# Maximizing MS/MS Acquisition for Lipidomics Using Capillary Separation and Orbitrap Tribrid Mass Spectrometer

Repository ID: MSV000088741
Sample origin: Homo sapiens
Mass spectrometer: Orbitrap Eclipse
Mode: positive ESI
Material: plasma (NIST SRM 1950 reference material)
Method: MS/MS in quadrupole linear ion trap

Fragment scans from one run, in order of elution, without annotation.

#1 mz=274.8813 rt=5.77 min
{"mz": [56.9670, 64.9030, 80.9481, 82.9110, 90.9810, 123.0491, 144.9370, 146.9990, 161.0011, 191.1470, 206.9811, 215.0470, 246.8690, 257.1071], "intensity": [5, 13, 100, 5, 29, 8, 5, 8, 6, 5, 5, 7, 23, 13]}

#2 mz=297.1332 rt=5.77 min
{"mz": [54.9420, 56.9670, 69.0170, 73.0390, 80.9900, 83.0100, 91.0050, 92.9810, 97.0971, 160.9100, 170.9500, 225.0491, 226.0260, 226.9830, 228.8550, 229.1741, 281.0070, 282.9790], "intensity": [12, 12, 7, 26, 17, 6, 41, 9, 6, 11, 12, 37, 15, 100, 16, 12, 9, 16]}

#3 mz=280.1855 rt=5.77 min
{"mz": [57.0041, 57.9380, 81.0080, 87.0401, 87.9901, 90.9441, 101.0950, 120.9720, 123.0840, 139.0360, 143.0231, 149.0110, 150.0381, 198.0420, 220.8650, 230.8240, 239.1451, 262.1440], "intensity": [26, 9, 25, 5, 5, 11, 9, 5, 6, 5, 5, 89, 100, 5, 5, 13, 5, 6]}

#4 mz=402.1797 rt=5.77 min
{"mz": [91.0020, 98.9591, 100.0140, 149.0611, 150.0360, 166.9960, 171.0531, 221.0370, 222.1310, 224.9810, 226.0430, 228.0510, 239.1710, 240.0520, 295.0630, 296.0870, 300.0060, 314.1690], "intensity": [21, 43, 21, 21, 15, 22, 16, 37, 60, 77, 100, 17, 52, 58, 23, 94, 37, 22]}

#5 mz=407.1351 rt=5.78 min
{"mz": [80.9480, 90.8640, 102.0641, 135.0130, 142.9341, 144.9440, 203.0400, 220.9571, 240.8221, 242.8770, 270.8730, 271.3390, 288.7780, 292.8590, 310.8850, 338.9330, 356.7570, 389.1260], "intensity": [17, 19, 29, 86, 10, 14, 21, 10, 12, 28, 100, 13, 13, 20, 25, 31, 18, 15]}

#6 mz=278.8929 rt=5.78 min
{"mz": [56.9941, 80.9110, 91.0030, 142.9731, 148.9610], "intensity": [10, 18, 7, 11, 100]}

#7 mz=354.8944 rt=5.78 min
{"mz": [72.9961, 91.0170, 123.1431, 158.9160, 171.0650, 206.8961, 219.0491, 240.7880, 258.9410, 268.8300, 269.1550, 284.9640, 287.0710, 296.7860, 304.8000], "intensity": [56, 100, 4, 16, 4, 5, 7, 7, 7, 9, 5, 79, 6, 6, 7]}

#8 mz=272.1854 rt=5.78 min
{"mz": [57.0000, 57.9711, 80.9700, 82.9520, 95.0941, 98.9770, 101.9890, 104.9250, 114.9630, 120.9791, 123.0720, 124.8880, 135.9400, 139.9310, 143.0110, 158.9780, 163.9681, 243.8731], "intensity": [16, 100, 18, 5, 6, 6, 11, 6, 6, 5, 35, 5, 8, 5, 8, 6, 40, 8]}

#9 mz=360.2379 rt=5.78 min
{"mz": [73.0181, 84.0610, 98.9560, 99.9951, 105.0050, 123.0960, 128.0371, 146.0030, 159.0020, 162.0620, 163.0341, 164.0731, 175.9400, 184.1250, 216.1650, 220.1770, 260.0750, 342.2680], "intensity": [14, 12, 23, 7, 16, 53, 8, 7, 62, 10, 26, 7, 9, 7, 100, 8, 40, 8]}

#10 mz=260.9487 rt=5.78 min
{"mz": [82.8950, 86.0870, 91.0080, 134.9940, 143.0850, 145.0670, 148.9530, 159.9880, 161.0350, 203.1161, 215.1120, 215.9911, 217.2640, 219.1521, 233.0840, 237.8601, 242.8560, 243.2071], "intensity": [14, 15, 19, 100, 14, 13, 34, 22, 16, 25, 18, 13, 15, 21, 21, 19, 14, 37]}

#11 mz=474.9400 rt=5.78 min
{"mz": [72.9650, 90.9890, 135.0350, 158.8980, 216.0890, 217.1690, 226.8880, 240.7350, 241.0590, 261.0320, 270.9481, 280.8550, 292.8450, 310.9500, 339.0100, 360.7361, 378.9270, 407.0991], "intensity": [11, 29, 71, 20, 16, 9, 26, 8, 7, 9, 100, 11, 13, 12, 42, 15, 8, 8]}

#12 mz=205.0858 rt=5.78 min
{"mz": [57.0391, 88.0350, 98.9460, 100.0550, 119.8701, 121.9991, 123.0291, 124.0771, 139.0690, 147.0690, 148.0930, 149.0330, 149.9910, 167.9411, 173.9901, 178.0180, 188.0761, 189.0641], "intensity": [11, 20, 8, 100, 12, 8, 14, 13, 7, 15, 31, 8, 31, 42, 20, 12, 21, 10]}

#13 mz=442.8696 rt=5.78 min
{"mz": [72.9650, 91.0270, 102.0590, 123.1530, 149.0120, 158.9870, 167.1140, 170.8350, 202.0520, 216.1610, 221.0240, 239.0170, 248.8530, 284.8430, 285.1860, 306.7990, 355.0840, 374.7720], "intensity": [10, 33, 16, 7, 13, 22, 13, 56, 7, 8, 46, 100, 7, 10, 8, 7, 7, 8]}

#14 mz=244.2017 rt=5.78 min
{"mz": [54.9200, 57.0310, 73.0430, 80.9491, 85.0021, 87.0321, 101.0921, 103.0021, 104.0561, 111.9810, 123.1420, 144.0540, 159.9870, 163.9880, 176.1211, 202.0820, 215.9480, 226.0741], "intensity": [82, 15, 23, 23, 100, 53, 16, 28, 37, 13, 18, 87, 45, 60, 12, 27, 21, 30]}

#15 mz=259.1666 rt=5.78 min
{"mz": [57.0491, 83.0010, 86.0191, 99.0340, 100.9840, 128.9120, 141.0531, 142.0930, 156.9061, 157.9980, 158.9590, 166.8820, 184.9760, 190.9790, 213.0380, 214.9290, 231.0730, 241.0290], "intensity": [10, 12, 28, 11, 15, 34, 12, 12, 13, 11, 94, 28, 14, 22, 62, 100, 24, 13]}

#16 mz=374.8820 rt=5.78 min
{"mz": [81.0150, 82.9660, 90.9311, 99.0071, 102.0440, 123.0670, 143.1491, 158.8691, 170.9530, 202.7900, 216.1590, 238.9400, 249.1171, 255.0880, 270.9820, 272.7560, 306.8860, 357.0911], "intensity": [9, 7, 100, 6, 4, 5, 5, 35, 57, 5, 4, 10, 13, 7, 5, 4, 11, 5]}

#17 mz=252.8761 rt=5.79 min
{"mz": [56.9711, 81.0800, 89.0450, 90.9850, 95.0000, 97.0211, 98.9280, 123.0961, 141.0960, 149.0091, 174.8791, 179.0490, 184.8431, 197.0690, 225.0611, 226.9590, 228.8140, 230.0681], "intensity": [58, 39, 20, 16, 19, 16, 100, 47, 56, 15, 18, 22, 73, 64, 16, 30, 28, 15]}

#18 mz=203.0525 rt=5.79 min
{"mz": [85.0691, 86.0071, 87.0280, 90.9730, 93.0770, 99.0581, 105.1151, 117.0261, 117.9381, 121.0771, 123.0530, 144.1100, 145.0610, 146.0820, 148.9801, 159.0540, 187.1080, 188.0111], "intensity": [25, 12, 25, 13, 11, 12, 15, 13, 17, 26, 29, 29, 11, 100, 92, 30, 23, 58]}

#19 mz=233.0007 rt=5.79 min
{"mz": [56.9440, 59.0540, 81.0530, 82.9160, 97.0010, 104.9951, 107.0190, 145.0410, 146.9861, 149.0640, 151.0350, 158.9171, 174.8191, 177.0760, 186.8660, 188.9110, 204.9430, 215.1330], "intensity": [46, 36, 34, 26, 100, 66, 31, 29, 36, 25, 25, 41, 34, 40, 40, 28, 34, 86]}

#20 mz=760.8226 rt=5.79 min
{"mz": [216.9300, 226.9170, 232.7610, 272.9220, 284.8000, 292.8421, 299.0850, 300.1761, 352.6810, 353.0850, 360.6900, 370.8411, 378.9841, 420.8120, 421.1551, 443.0481, 507.4550, 596.7521], "intensity": [57, 100, 13, 10, 13, 16, 8, 10, 14, 31, 13, 9, 9, 28, 17, 8, 9, 12]}

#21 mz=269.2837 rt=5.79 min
{"mz": [54.9550, 56.9660, 68.9711, 71.0330, 81.0230, 97.1130, 99.0461, 111.0440, 189.0190], "intensity": [34, 12, 6, 5, 6, 4, 100, 4, 18]}

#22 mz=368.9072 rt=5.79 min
{"mz": [73.0280, 90.9500, 96.9410, 104.9660, 148.9850, 166.9740, 225.0311, 232.8650, 242.8780, 281.0490, 282.9540, 299.0471, 300.8340, 301.2460, 327.0510], "intensity": [7, 11, 5, 5, 96, 70, 6, 9, 4, 20, 6, 100, 14, 7, 25]}

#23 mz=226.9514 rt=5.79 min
{"mz": [55.0271, 83.0311, 90.9351], "intensity": [19, 9, 100]}

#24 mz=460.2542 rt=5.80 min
{"mz": [145.0361, 149.0201, 159.0350, 167.0311, 168.0100, 176.0350, 216.1360, 221.1241, 222.0510, 224.9521, 226.0560, 239.0221, 240.0870, 246.1360, 299.1490, 300.1850, 320.1090, 360.1530], "intensity": [4, 9, 18, 7, 4, 5, 100, 5, 5, 7, 8, 5, 7, 74, 6, 11, 7, 30]}

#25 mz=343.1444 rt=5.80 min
{"mz": [56.9471, 72.9761, 80.9761, 84.0640, 90.9601, 105.0210, 123.1090, 143.0410, 144.9780, 158.9870, 163.0271, 202.0970, 202.9161, 215.1001, 216.1020, 220.0350, 265.0780, 274.9780], "intensity": [12, 25, 89, 11, 54, 15, 59, 33, 22, 16, 22, 100, 11, 12, 24, 91, 13, 13]}

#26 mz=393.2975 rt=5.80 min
{"mz": [81.0681, 84.0410, 102.1261, 120.1001, 123.0710, 143.0701, 164.0071, 164.9190, 200.1200, 201.9390, 206.1820, 215.1590, 216.0920, 228.1991, 246.2501, 272.0851, 292.2040, 344.2990], "intensity": [31, 47, 64, 16, 100, 94, 19, 21, 15, 54, 23, 28, 69, 22, 20, 25, 19, 34]}

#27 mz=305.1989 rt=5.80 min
{"mz": [90.9140, 163.9951, 168.9300, 202.0760], "intensity": [12, 100, 10, 4]}

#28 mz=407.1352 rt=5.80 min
{"mz": [56.9380, 81.0221, 90.9400, 102.1310, 123.1070, 136.0090, 143.1460, 210.1410, 221.9070, 241.9750, 260.0681, 271.8000, 272.2590, 278.9441, 301.1370, 339.9390, 354.1240, 357.7661], "intensity": [22, 24, 21, 29, 70, 39, 39, 41, 21, 23, 34, 100, 23, 43, 33, 54, 37, 44]}

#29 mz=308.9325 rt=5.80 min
{"mz": [57.0050, 58.9981, 80.9540, 90.9230, 102.0550, 104.9710, 117.0230, 123.0570, 135.0151, 158.9500, 172.8410, 191.1501, 202.1101, 230.8031, 240.9670, 258.7701, 280.8210, 290.9940], "intensity": [12, 100, 14, 93, 5, 97, 6, 14, 10, 9, 33, 6, 10, 8, 36, 7, 8, 8]}

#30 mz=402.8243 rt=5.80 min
{"mz": [80.9020, 82.9460, 90.9930, 99.0910, 148.9680, 216.9460, 220.9140, 221.9651, 224.9250, 225.2320, 225.9861, 239.0240, 239.9100, 266.9510, 296.0670, 298.9521, 300.1230, 314.1111], "intensity": [47, 32, 59, 35, 31, 31, 27, 32, 53, 34, 100, 60, 29, 32, 99, 26, 31, 33]}

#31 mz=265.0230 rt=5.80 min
{"mz": [56.9340, 61.9661, 80.9920, 84.0670, 98.9880, 102.0831, 123.0751, 128.8500, 134.9110, 144.9690, 146.1381, 158.9670, 177.0910, 184.0460, 196.9921, 202.1510, 204.9350, 223.0450], "intensity": [20, 18, 100, 23, 56, 96, 40, 24, 17, 86, 18, 51, 25, 34, 15, 39, 15, 24]}

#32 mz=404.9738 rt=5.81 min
{"mz": [80.9820, 82.9251, 91.0440, 105.0561, 142.9200, 149.0480, 158.9950, 163.9950, 200.7720, 225.0581, 226.9760, 228.0401, 230.9320, 269.0200, 287.0540, 300.9401, 308.8621, 336.8640], "intensity": [100, 32, 64, 55, 74, 28, 29, 66, 37, 35, 41, 34, 91, 67, 51, 26, 27, 55]}

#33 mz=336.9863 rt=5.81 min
{"mz": [80.9370, 82.8720, 88.0070, 91.0470, 102.0310, 123.1411, 142.0340, 142.9910, 188.8530, 201.0700, 202.0660, 215.0101, 218.8590, 230.8900, 250.8531, 268.9620, 278.7690, 286.9360], "intensity": [78, 29, 15, 31, 36, 22, 28, 51, 29, 15, 20, 24, 22, 61, 19, 100, 15, 16]}

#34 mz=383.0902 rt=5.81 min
{"mz": [80.9451, 90.9791, 126.1501, 134.9160, 160.0060, 188.9730, 202.9921, 216.0240, 230.7941, 234.2510, 241.9431, 244.8730, 246.7740, 259.8110, 260.1851, 314.9840, 322.8300, 365.1601], "intensity": [19, 11, 37, 16, 9, 16, 64, 49, 12, 15, 100, 8, 13, 14, 9, 33, 9, 10]}

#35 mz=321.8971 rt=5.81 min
{"mz": [81.0060, 84.1210, 90.9420, 98.9370, 102.1111, 123.0150, 143.0940, 145.0130, 159.0330, 163.9771, 185.8350, 193.0840, 202.0611, 206.1621, 216.2570, 225.8610, 253.8620, 260.0230], "intensity": [21, 20, 100, 20, 46, 52, 22, 26, 25, 85, 16, 24, 49, 11, 14, 71, 15, 42]}

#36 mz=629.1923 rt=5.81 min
{"mz": [84.0330, 90.9440, 101.9810, 123.0581, 184.1561, 220.8871, 240.1191, 246.1130, 288.7440, 289.1800, 302.1441, 324.0221, 327.8331, 328.2550, 357.0460, 385.2760, 446.2030, 529.3560], "intensity": [17, 7, 100, 16, 65, 7, 7, 63, 35, 8, 14, 7, 13, 79, 12, 40, 11, 25]}

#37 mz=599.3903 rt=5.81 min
{"mz": [102.0650, 123.0981, 166.1290, 184.1400, 202.1120, 216.1651, 242.1600, 285.1460, 298.1341, 302.1570, 385.1620, 416.1070, 459.2480, 467.4460, 499.2900], "intensity": [44, 13, 11, 92, 6, 79, 4, 8, 100, 20, 20, 5, 6, 8, 32]}

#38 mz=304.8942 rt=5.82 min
{"mz": [91.0301, 102.0751, 123.0960, 164.0641, 168.9940, 202.1330], "intensity": [22, 6, 5, 100, 10, 5]}

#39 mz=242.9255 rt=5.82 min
{"mz": [43.9031, 56.9521, 57.9070, 61.9841, 67.0631, 81.1070, 84.0110, 84.9810, 102.0881, 102.9700, 123.1031, 128.1090, 143.0340, 144.9590, 193.1770, 202.0300], "intensity": [5, 17, 4, 16, 6, 21, 12, 10, 100, 6, 40, 6, 22, 16, 17, 36]}

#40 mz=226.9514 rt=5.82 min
{"mz": [54.9051, 55.9650, 56.9501, 59.9900, 64.9060, 73.0730, 83.0580, 84.0380, 86.9420, 88.0060, 90.9610, 91.8960, 99.0530, 127.0621, 128.1250, 145.0311, 199.9451, 209.8191], "intensity": [66, 35, 15, 9, 9, 20, 26, 45, 9, 17, 100, 38, 17, 9, 9, 20, 15, 10]}

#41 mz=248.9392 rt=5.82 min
{"mz": [56.9940, 58.9110, 106.0630, 115.0101, 118.1080, 123.0750, 137.0371, 145.0320, 160.0370, 161.0710, 174.9921, 189.0310, 191.0630, 193.0890, 212.9440, 220.8900, 225.9190, 231.2260], "intensity": [53, 39, 21, 36, 100, 22, 27, 23, 26, 94, 24, 24, 79, 96, 30, 74, 22, 35]}

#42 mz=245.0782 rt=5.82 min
{"mz": [54.8940, 64.8891, 83.0550, 84.0520, 84.8820, 99.0490, 126.0131, 133.1020, 144.1050, 145.0280, 160.9870, 185.1351, 201.8920, 202.2110, 204.1160, 222.0380, 227.0881, 245.0750], "intensity": [8, 6, 7, 25, 7, 13, 12, 5, 9, 28, 5, 5, 11, 6, 100, 81, 10, 83]}

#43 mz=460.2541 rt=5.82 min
{"mz": [102.0650, 123.1590, 124.0420, 148.9820, 159.0820, 166.9540, 169.0260, 216.1720, 217.0740, 223.1181, 225.0560, 226.0121, 239.2141, 246.1371, 247.0511, 301.0570, 360.0781, 361.1420], "intensity": [16, 29, 36, 29, 19, 24, 14, 100, 94, 21, 23, 20, 17, 61, 56, 64, 26, 44]}

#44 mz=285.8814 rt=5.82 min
{"mz": [80.9980, 84.0641, 84.9860, 86.0680, 87.9810, 90.9960, 111.9680, 123.1261, 142.0750, 149.9540, 162.9000, 168.0811, 202.1511, 213.8660, 215.1360, 241.8870, 244.0481, 269.8700], "intensity": [100, 26, 51, 90, 22, 97, 25, 87, 22, 56, 42, 26, 27, 64, 25, 44, 51, 97]}

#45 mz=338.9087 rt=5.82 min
{"mz": [80.9940, 82.8921, 91.0810, 105.0240, 134.9350, 142.9471, 145.0470, 158.8880, 172.9070, 202.9960, 212.9470, 221.0440, 242.8990, 270.8571, 292.9411, 310.7340, 311.0720, 320.9490], "intensity": [17, 13, 53, 25, 54, 10, 9, 11, 24, 61, 7, 16, 39, 100, 9, 8, 8, 7]}

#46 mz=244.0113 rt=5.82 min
{"mz": [55.0080, 57.0180, 62.0381, 73.0110, 80.9871, 83.0891, 84.9481, 86.9990, 102.0530, 103.0640, 104.0250, 123.0770, 124.1420, 144.0690, 159.9780, 164.0161, 202.0140, 216.0700], "intensity": [55, 20, 15, 19, 28, 64, 49, 34, 100, 42, 29, 33, 14, 75, 18, 64, 16, 13]}

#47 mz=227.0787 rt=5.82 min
{"mz": [54.9891, 83.0800, 90.9370], "intensity": [20, 10, 100]}

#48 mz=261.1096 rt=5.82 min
{"mz": [57.0730, 71.0620, 80.9660, 85.8960, 90.9440, 119.0921, 123.0520, 133.0141, 134.9550, 137.0210, 148.9841, 159.0640, 176.9690, 203.0711, 217.1501, 220.8780, 242.8211, 243.2250], "intensity": [11, 9, 100, 8, 10, 8, 9, 14, 79, 9, 10, 15, 12, 14, 11, 9, 9, 22]}

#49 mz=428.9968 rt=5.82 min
{"mz": [72.9840, 90.9400, 98.9820, 105.0391, 123.1571, 143.0600, 148.9531, 166.9950, 172.9830, 208.9380, 216.1390, 224.8650, 240.9460, 292.6810, 293.0250, 322.1900, 340.9620, 359.0060], "intensity": [26, 39, 88, 24, 11, 9, 26, 19, 12, 23, 19, 15, 28, 10, 16, 12, 11, 100]}

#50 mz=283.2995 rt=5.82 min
{"mz": [88.0780, 142.0710], "intensity": [39, 100]}

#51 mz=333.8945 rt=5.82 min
{"mz": [80.8750, 90.9230, 119.9981, 164.1370, 180.8760, 192.9250, 197.8930, 198.9020, 202.1030, 211.0350, 227.0110, 238.0440, 248.2260, 266.0110, 285.1530, 288.1760, 305.6990, 316.0110], "intensity": [40, 17, 14, 25, 13, 23, 100, 16, 13, 28, 11, 26, 16, 31, 10, 10, 12, 11]}

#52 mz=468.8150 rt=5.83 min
{"mz": [80.9570, 90.9870, 128.8751, 135.0230, 159.0250, 196.8831, 206.9131, 216.9960, 226.9820, 264.8970, 271.0691, 274.9560, 332.7880, 333.1431, 343.1030, 350.7921, 354.7731, 400.8060], "intensity": [73, 68, 18, 24, 22, 63, 21, 100, 24, 58, 15, 22, 84, 26, 17, 26, 20, 41]}

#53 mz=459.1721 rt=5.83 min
{"mz": [81.0031, 102.0741, 123.0971, 149.0220, 158.9940, 166.9230, 176.0200, 216.1010, 225.1151, 226.0850, 239.0170, 240.1091, 246.1051, 272.1291, 300.1260, 320.0911, 360.1870], "intensity": [5, 15, 32, 7, 14, 5, 5, 100, 8, 6, 7, 5, 75, 4, 7, 10, 36]}

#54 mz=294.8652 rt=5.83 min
{"mz": [73.0581, 81.0020, 91.0191, 102.0981, 123.1450, 158.9751, 202.1370, 216.0330, 224.9881, 226.9951], "intensity": [21, 6, 90, 4, 7, 23, 5, 4, 100, 20]}

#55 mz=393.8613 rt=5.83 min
{"mz": [80.9390, 90.9680, 102.0791, 120.1320, 123.1410, 143.0671, 202.0211, 210.0310, 258.0300, 258.8700, 276.1121, 297.8790, 298.2640, 307.6890, 325.7780, 326.1941, 345.9631, 349.9931], "intensity": [44, 40, 72, 43, 63, 59, 37, 31, 39, 27, 27, 61, 31, 35, 100, 54, 29, 36]}

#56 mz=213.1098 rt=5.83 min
{"mz": [54.9940, 57.0030, 68.9681, 80.9900, 83.0291, 88.9290, 97.0830, 99.0021, 107.0130, 111.0880, 125.0901, 126.0800, 131.0791, 141.0341, 143.0951, 149.0431, 155.0431, 171.0820], "intensity": [51, 65, 100, 27, 34, 42, 39, 60, 25, 37, 21, 32, 58, 39, 20, 24, 21, 25]}

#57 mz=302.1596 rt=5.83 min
{"mz": [57.9911, 61.9691, 81.0670, 99.0380, 102.1220, 123.0930, 162.0680, 202.0020, 243.1020, 302.1570], "intensity": [11, 9, 7, 22, 100, 43, 9, 25, 7, 63]}

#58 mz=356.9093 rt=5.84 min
{"mz": [73.0811, 81.0081, 84.0930, 90.9990, 102.1271, 115.0171, 143.0611, 158.9841, 201.8590, 202.2000, 216.0730, 220.9830, 230.8990, 250.1171, 270.8670, 287.0490, 288.9970, 298.8870], "intensity": [15, 22, 11, 100, 11, 11, 49, 23, 19, 19, 76, 98, 12, 42, 13, 18, 35, 12]}

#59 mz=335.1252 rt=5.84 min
{"mz": [80.9340, 91.0151, 123.1661, 143.0891, 144.1041, 149.0510, 150.9541, 161.9720, 163.9351, 195.0600, 199.8871, 200.2321, 210.0091, 212.9131, 217.8490, 239.9740, 268.0001, 317.8650], "intensity": [60, 39, 40, 32, 24, 19, 20, 16, 21, 26, 100, 50, 43, 17, 32, 26, 39, 16]}

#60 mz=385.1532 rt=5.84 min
{"mz": [72.9670, 90.9611, 102.0790, 122.9921, 149.0680, 167.0160, 193.1010, 221.0660, 223.0890, 225.0060, 226.0730, 226.9471, 239.1270, 241.0220, 246.0560, 251.0721, 297.0750, 301.0351], "intensity": [24, 29, 26, 20, 25, 26, 19, 31, 29, 61, 27, 100, 28, 51, 27, 20, 18, 43]}

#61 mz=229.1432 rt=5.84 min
{"mz": [54.9200, 68.9370, 71.0790, 80.9901, 82.9561, 88.0991, 91.0720, 93.0290, 100.1001, 105.0051, 108.0410, 109.0470, 114.0350, 115.0250, 123.0660, 142.1311, 150.9570, 169.0500], "intensity": [11, 14, 4, 6, 5, 10, 12, 8, 100, 4, 10, 4, 13, 12, 4, 5, 8, 4]}

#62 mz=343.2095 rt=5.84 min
{"mz": [56.9430, 73.0470, 80.9570, 91.0100, 102.0950, 105.0010, 115.0990, 123.0990, 143.1420, 144.9220, 158.9191, 163.1010, 202.1040, 215.0790, 216.0820, 220.0901, 245.1880, 245.9550], "intensity": [4, 8, 24, 16, 14, 8, 5, 24, 15, 6, 7, 12, 71, 4, 10, 100, 4, 4]}

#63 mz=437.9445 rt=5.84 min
{"mz": [90.9290, 102.1200, 166.1901, 176.0531, 203.1360, 217.9540, 233.9410, 243.7691, 252.0530, 283.9960, 284.8050, 298.1700, 299.9470, 302.0540, 323.8100, 369.9240, 387.7941, 392.0551], "intensity": [33, 9, 7, 19, 8, 19, 8, 17, 7, 11, 8, 11, 9, 34, 11, 100, 18, 8]}

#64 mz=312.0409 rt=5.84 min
{"mz": [72.9750, 73.9371, 80.9100, 91.0030, 91.9781, 107.8950, 163.9971, 176.0640, 221.0941, 222.0771, 224.9830, 226.0371, 239.0410, 240.0600, 241.0141, 243.7230, 264.2200, 284.0000], "intensity": [17, 8, 13, 51, 7, 10, 7, 75, 29, 75, 15, 35, 40, 100, 9, 7, 7, 7]}

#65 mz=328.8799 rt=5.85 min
{"mz": [80.9970, 90.9560, 98.9390, 102.0200, 123.0770, 135.0081, 143.0170, 176.8620, 202.1500, 203.0050, 216.1830, 221.0570, 222.0620, 240.0921, 242.9251, 260.9630, 270.8890, 300.9400], "intensity": [26, 11, 100, 7, 14, 23, 12, 8, 12, 32, 7, 10, 16, 10, 11, 9, 32, 8]}

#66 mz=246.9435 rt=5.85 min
{"mz": [58.9371, 83.0650, 94.9631, 100.0891, 101.0191, 101.9950, 144.9701, 149.0730, 163.0350, 164.9720, 175.0270, 186.9321, 187.9740, 190.0280, 201.1870, 218.9060, 224.0430, 228.9880], "intensity": [13, 15, 10, 39, 11, 20, 14, 17, 12, 12, 20, 11, 10, 15, 13, 22, 100, 36]}

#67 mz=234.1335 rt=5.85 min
{"mz": [55.0451, 56.9320, 80.9440, 82.9820, 84.0110, 89.0460, 101.0340, 102.0700, 110.9861, 123.0990, 132.0301, 155.0081, 173.0500, 175.9890, 199.1241, 202.2520, 206.0860, 217.0580], "intensity": [20, 15, 19, 18, 12, 13, 11, 17, 43, 12, 11, 78, 100, 19, 21, 12, 15, 84]}

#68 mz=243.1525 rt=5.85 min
{"mz": [54.9800, 80.9451, 83.1100, 84.9430, 86.9670, 90.9880, 101.1060, 102.0080, 103.0230, 104.0440, 112.0390, 123.0280, 144.0831, 159.9500, 163.9880, 201.9901, 216.0100, 226.0510], "intensity": [43, 17, 56, 71, 38, 17, 13, 21, 17, 41, 12, 13, 100, 28, 60, 12, 17, 15]}

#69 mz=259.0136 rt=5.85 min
{"mz": [56.9991, 81.0000, 83.0890, 84.9870, 90.9950, 94.9911, 104.9370, 135.0650, 148.9940, 159.1800, 160.0470, 182.9251, 194.8891, 202.9620, 215.1020, 218.9421, 220.8751, 243.0221], "intensity": [11, 100, 8, 6, 14, 7, 7, 58, 14, 9, 8, 6, 6, 9, 7, 13, 7, 17]}

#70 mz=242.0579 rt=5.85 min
{"mz": [57.9880, 81.0410, 86.0981, 100.8850, 102.1011, 104.9080, 114.0230, 115.0130, 123.1370, 126.0210, 127.9800, 157.9560, 159.9790, 163.9810, 175.9630, 214.0620, 215.9970, 233.8751], "intensity": [6, 8, 54, 7, 6, 5, 24, 6, 8, 45, 6, 100, 32, 7, 31, 11, 77, 6]}

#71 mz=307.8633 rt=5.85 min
{"mz": [58.9040, 80.9230, 90.9820, 91.9930, 101.1320, 123.1221, 134.0020, 164.1940, 166.9361, 172.0371, 213.9010, 230.8880, 235.8520, 240.8561, 258.0260, 258.8330, 275.7250, 276.0530], "intensity": [9, 15, 62, 11, 24, 33, 10, 14, 11, 14, 78, 28, 18, 17, 56, 100, 11, 11]}

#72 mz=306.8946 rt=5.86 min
{"mz": [80.9930, 83.0460, 90.9940, 99.0481, 123.0190, 144.9130, 158.8641, 163.9761, 164.9820, 166.0470, 170.9081, 191.0480, 246.9330, 248.7860, 249.2460, 288.8980], "intensity": [6, 5, 100, 5, 6, 4, 5, 7, 6, 6, 98, 8, 4, 9, 8, 7]}

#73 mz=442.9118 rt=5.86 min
{"mz": [73.0190, 80.9731, 90.9771, 102.0030, 123.1100, 148.9701, 158.8910, 167.0650, 170.9060, 216.0750, 221.0670, 239.0560, 248.9980, 285.1180, 299.0811, 306.8090, 335.0220, 374.9061], "intensity": [11, 7, 46, 11, 8, 25, 23, 11, 54, 8, 71, 100, 18, 10, 23, 11, 7, 7]}

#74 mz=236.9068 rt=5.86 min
{"mz": [58.9120, 80.9470, 88.9860, 91.0431, 110.9540, 121.0990, 132.9051, 145.0580, 148.9150, 168.8520, 169.8260, 181.0800, 191.0691, 194.9861, 209.0260, 214.0101, 219.0370, 219.9240], "intensity": [21, 19, 20, 100, 13, 19, 15, 16, 19, 14, 18, 13, 22, 23, 16, 18, 24, 15]}
